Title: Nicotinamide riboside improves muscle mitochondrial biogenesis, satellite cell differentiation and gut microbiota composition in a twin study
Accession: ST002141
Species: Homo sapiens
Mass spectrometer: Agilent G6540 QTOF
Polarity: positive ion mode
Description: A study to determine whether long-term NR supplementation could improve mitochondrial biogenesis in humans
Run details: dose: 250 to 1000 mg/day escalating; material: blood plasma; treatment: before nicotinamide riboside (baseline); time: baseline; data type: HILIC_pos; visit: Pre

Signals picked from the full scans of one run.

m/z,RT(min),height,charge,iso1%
1589.046,1.37,8.1e2,1,88
563.330,1.37,6.3e2,-,-
464.338,1.37,4.3e2,-,-
290.049,1.38,1.2e3,-,-
776.512,1.38,1.1e3,-,-
534.353,1.38,4.8e2,-,-
339.289,1.38,4.4e2,-,-
1098.629,1.38,4.3e2,-,-
1565.050,1.39,9.1e2,1,100
621.272,1.39,8.6e2,-,-
151.062,1.39,7.3e2,-,-
1587.033,1.39,6.3e2,1,60
1096.615,1.39,3.8e2,-,-
1563.035,1.40,9.4e2,-,-
219.013,1.40,9.3e2,-,-
330.227,1.40,7.2e2,-,-
1070.160,1.40,4.9e2,-,-
440.383,1.40,4.8e2,-,-
580.411,1.40,4.1e2,-,-
682.329,1.42,2.0e3,1,48
987.641,1.42,1.8e3,1,49
658.515,1.42,8.3e2,1,38
271.164,1.42,8.0e2,-,-
1559.008,1.43,1.3e3,-,-
1104.601,1.43,9.5e2,-,-
619.257,1.43,9.3e2,-,-
534.391,1.43,8.8e2,-,-
1055.638,1.43,8.4e2,-,-
578.393,1.43,6.6e2,-,-
1053.626,1.43,6.1e2,-,-
1044.142,1.43,5.4e2,-,-
453.344,1.43,4.8e2,-,-
582.259,1.43,4.5e2,-,-
534.797,1.43,3.9e2,-,-
104.107,1.44,1.4e3,-,-
963.644,1.44,1.0e3,-,-
1532.989,1.44,7.1e2,1,91
1054.631,1.44,6.7e2,-,-
337.272,1.44,5.6e2,-,-
1277.901,1.44,5.1e2,1,88
